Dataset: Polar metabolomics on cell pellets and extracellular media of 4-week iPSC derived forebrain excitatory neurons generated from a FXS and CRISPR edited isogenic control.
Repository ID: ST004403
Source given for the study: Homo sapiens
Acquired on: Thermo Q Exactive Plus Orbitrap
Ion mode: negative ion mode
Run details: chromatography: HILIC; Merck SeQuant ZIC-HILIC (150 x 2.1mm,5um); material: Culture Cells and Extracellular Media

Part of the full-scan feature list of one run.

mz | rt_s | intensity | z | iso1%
78.958 | 590 | 8.9e5 | - | -
106.040 | 591 | 5.2e6 | - | -
94.979 | 598 | 5.2e6 | - | -
106.040 | 611 | 8.3e6 | - | -
94.979 | 611 | 5.1e6 | - | -
145.051 | 611 | 2.0e6 | - | -
132.056 | 611 | 1.9e6 | - | -
91.029 | 611 | 1.5e6 | 1 | 5
122.035 | 611 | 1.0e6 | - | -
92.024 | 611 | 1.0e6 | - | -
136.051 | 611 | 9.9e5 | - | -
118.040 | 611 | 8.0e5 | - | -
157.051 | 611 | 7.9e5 | - | -
107.035 | 614 | 2.1e6 | - | -
440.133 | 616 | 1.1e6 | 1 | 20
94.979 | 621 | 5.3e6 | - | -
172.957 | 621 | 1.3e6 | - | -
107.035 | 624 | 2.3e6 | - | -
91.029 | 624 | 9.7e5 | - | -
116.070 | 635 | 3.2e6 | - | -
96.959 | 635 | 1.2e6 | - | -
94.979 | 636 | 5.1e6 | - | -
254.991 | 639 | 1.0e7 | 1 | 7
332.969 | 639 | 1.9e6 | 1 | 7
96.959 | 642 | 3.6e7 | - | -
352.959 | 642 | 2.2e6 | 1 | 6
106.040 | 643 | 4.7e6 | - | -
145.051 | 643 | 1.0e6 | 1 | 8
96.959 | 646 | 6.7e7 | 1 | 0
194.927 | 648 | 1.8e7 | - | -
196.923 | 648 | 1.5e6 | - | -
174.937 | 649 | 1.8e6 | - | -
116.071 | 651 | 3.3e6 | - | -
216.909 | 651 | 2.2e6 | - | -
94.979 | 655 | 5.5e6 | - | -
191.019 | 655 | 1.4e6 | 1 | 8
96.968 | 656 | 7.6e5 | - | -
94.979 | 659 | 5.4e6 | - | -
107.035 | 661 | 2.3e6 | - | -
83.024 | 672 | 1.3e6 | - | -
94.979 | 678 | 5.7e6 | - | -
94.979 | 684 | 5.2e6 | - | -
94.979 | 688 | 5.5e6 | - | -
106.040 | 696 | 2.6e6 | - | -
94.979 | 698 | 5.6e6 | - | -
94.979 | 703 | 5.6e6 | - | -
83.024 | 710 | 8.3e5 | - | -
94.979 | 720 | 5.3e6 | - | -
109.040 | 723 | 1.3e6 | 1 | 6
83.024 | 723 | 1.0e6 | - | -
106.040 | 728 | 2.7e6 | 1 | 5
107.035 | 728 | 1.3e6 | - | -
94.979 | 732 | 5.1e6 | - | -
106.040 | 736 | 3.4e6 | - | -
94.979 | 739 | 5.6e6 | - | -
94.979 | 748 | 5.7e6 | - | -
154.061 | 751 | 1.2e6 | 1 | 7
94.979 | 752 | 5.9e6 | - | -
313.186 | 753 | 7.7e5 | 1 | 14
145.097 | 754 | 1.1e7 | 1 | 7
94.979 | 762 | 6.0e6 | - | -
116.071 | 762 | 2.2e6 | - | -
116.927 | 770 | 1.3e6 | - | -
194.905 | 770 | 1.2e6 | - | -
114.055 | 778 | 2.5e6 | - | -
131.081 | 778 | 1.5e6 | - | -
172.957 | 780 | 2.2e6 | - | -
94.979 | 781 | 6.2e6 | - | -
173.104 | 784 | 8.9e6 | 1 | 7
369.198 | 784 | 8.9e5 | 1 | 13
195.086 | 784 | 8.3e5 | - | -
94.979 | 786 | 5.5e6 | - | -
94.979 | 803 | 5.2e6 | - | -
114.055 | 806 | 2.3e6 | - | -
116.070 | 806 | 2.2e6 | - | -
94.979 | 810 | 5.7e6 | - | -
94.979 | 816 | 5.4e6 | - | -
114.055 | 822 | 2.2e6 | - | -
94.979 | 826 | 5.3e6 | - | -
116.070 | 831 | 2.0e6 | - | -
94.979 | 842 | 5.5e6 | - | -
106.040 | 845 | 1.2e7 | - | -
121.051 | 852 | 1.2e6 | - | -
94.979 | 855 | 4.9e6 | - | -
91.029 | 858 | 2.3e6 | - | -
106.040 | 876 | 1.4e7 | - | -
106.040 | 881 | 1.9e7 | - | -
107.035 | 881 | 9.7e6 | 1 | 5
109.039 | 881 | 6.3e6 | - | -
145.051 | 881 | 4.7e6 | 1 | 8
83.024 | 881 | 4.6e6 | - | -
122.035 | 881 | 3.6e6 | - | -
131.035 | 881 | 3.3e6 | 1 | 7
148.051 | 881 | 3.0e6 | - | -
136.051 | 881 | 2.6e6 | - | -
92.024 | 881 | 2.1e6 | - | -
163.062 | 881 | 2.0e6 | 1 | 9
120.056 | 881 | 2.0e6 | - | -
130.040 | 881 | 1.9e6 | 1 | 8
133.051 | 881 | 1.8e6 | - | -
175.062 | 881 | 1.7e6 | 1 | 9
107.024 | 881 | 1.7e6 | - | -
171.067 | 881 | 1.6e6 | - | -
82.028 | 881 | 1.6e6 | - | -
121.040 | 881 | 1.6e6 | - | -
93.008 | 881 | 1.5e6 | - | -
90.008 | 881 | 1.5e6 | - | -
150.066 | 881 | 1.5e6 | - | -
95.024 | 881 | 1.2e6 | - | -
123.055 | 881 | 1.2e6 | - | -
149.046 | 881 | 1.2e6 | - | -
119.024 | 881 | 1.1e6 | - | -
186.078 | 881 | 1.1e6 | 1 | 8
160.051 | 881 | 1.1e6 | - | -
81.044 | 881 | 1.1e6 | - | -
161.046 | 881 | 1.0e6 | - | -
146.035 | 881 | 9.9e5 | - | -
173.046 | 881 | 9.8e5 | - | -
99.019 | 881 | 9.7e5 | - | -
172.062 | 881 | 9.3e5 | - | -
177.077 | 881 | 8.6e5 | - | -
144.056 | 881 | 8.4e5 | - | -
116.024 | 881 | 8.4e5 | - | -
106.040 | 887 | 1.6e7 | 1 | 6
132.056 | 889 | 4.2e6 | - | -
91.029 | 889 | 3.2e6 | 1 | 6
134.035 | 889 | 2.5e6 | 1 | 6
118.040 | 889 | 2.0e6 | 1 | 6
157.051 | 889 | 1.8e6 | - | -
105.045 | 889 | 1.8e6 | - | -
121.051 | 889 | 1.7e6 | - | -
159.067 | 889 | 1.6e6 | 1 | 9
108.019 | 889 | 1.3e6 | - | -
124.050 | 889 | 1.3e6 | - | -
110.035 | 889 | 1.1e6 | - | -
162.066 | 889 | 1.1e6 | 1 | 9
147.067 | 889 | 1.1e6 | - | -
189.078 | 889 | 1.1e6 | - | -
187.062 | 889 | 1.1e6 | - | -
137.035 | 889 | 9.5e5 | - | -
202.073 | 889 | 9.4e5 | - | -
125.035 | 889 | 9.0e5 | - | -
82.040 | 889 | 8.8e5 | - | -
111.019 | 889 | 7.7e5 | - | -
164.046 | 889 | 7.6e5 | - | -
106.040 | 903 | 1.0e7 | - | -
106.040 | 916 | 8.9e6 | - | -
131.035 | 918 | 1.9e6 | 1 | 9
136.051 | 918 | 1.5e6 | 1 | 7
93.008 | 918 | 7.5e5 | - | -
94.979 | 925 | 4.7e6 | - | -
91.029 | 928 | 1.4e6 | - | -
132.056 | 941 | 2.9e6 | 1 | 8
91.029 | 941 | 1.9e6 | - | -
136.051 | 941 | 1.4e6 | - | -
90.008 | 941 | 8.6e5 | - | -
94.979 | 942 | 5.1e6 | - | -
136.051 | 970 | 1.5e6 | - | -
94.979 | 974 | 4.3e6 | - | -
131.035 | 974 | 2.0e6 | - | -
157.051 | 974 | 1.2e6 | - | -
90.008 | 974 | 1.1e6 | - | -
159.067 | 974 | 1.0e6 | - | -
93.008 | 974 | 9.7e5 | - | -
119.024 | 974 | 7.4e5 | - | -
106.040 | 976 | 1.3e7 | 1 | 6
107.035 | 976 | 6.0e6 | 1 | 4
83.024 | 976 | 4.4e6 | 1 | 3
145.051 | 976 | 2.9e6 | 1 | 8
91.029 | 976 | 2.8e6 | 1 | 5
122.035 | 976 | 2.5e6 | - | -
148.051 | 976 | 2.3e6 | 1 | 7
136.051 | 976 | 2.1e6 | - | -
92.024 | 976 | 1.8e6 | - | -
134.035 | 976 | 1.8e6 | - | -
163.062 | 976 | 1.4e6 | - | -
121.051 | 976 | 1.4e6 | - | -
107.024 | 976 | 1.3e6 | - | -
133.051 | 976 | 1.2e6 | - | -
130.040 | 976 | 1.2e6 | - | -
171.067 | 976 | 1.2e6 | - | -
175.062 | 976 | 1.1e6 | - | -
150.066 | 976 | 1.1e6 | - | -
108.019 | 976 | 1.1e6 | - | -
124.050 | 976 | 1.0e6 | - | -
162.066 | 976 | 9.1e5 | - | -
110.035 | 976 | 8.8e5 | - | -
147.067 | 976 | 8.5e5 | - | -
125.035 | 976 | 7.9e5 | - | -
137.035 | 976 | 7.9e5 | - | -
194.905 | 980 | 3.0e6 | - | -
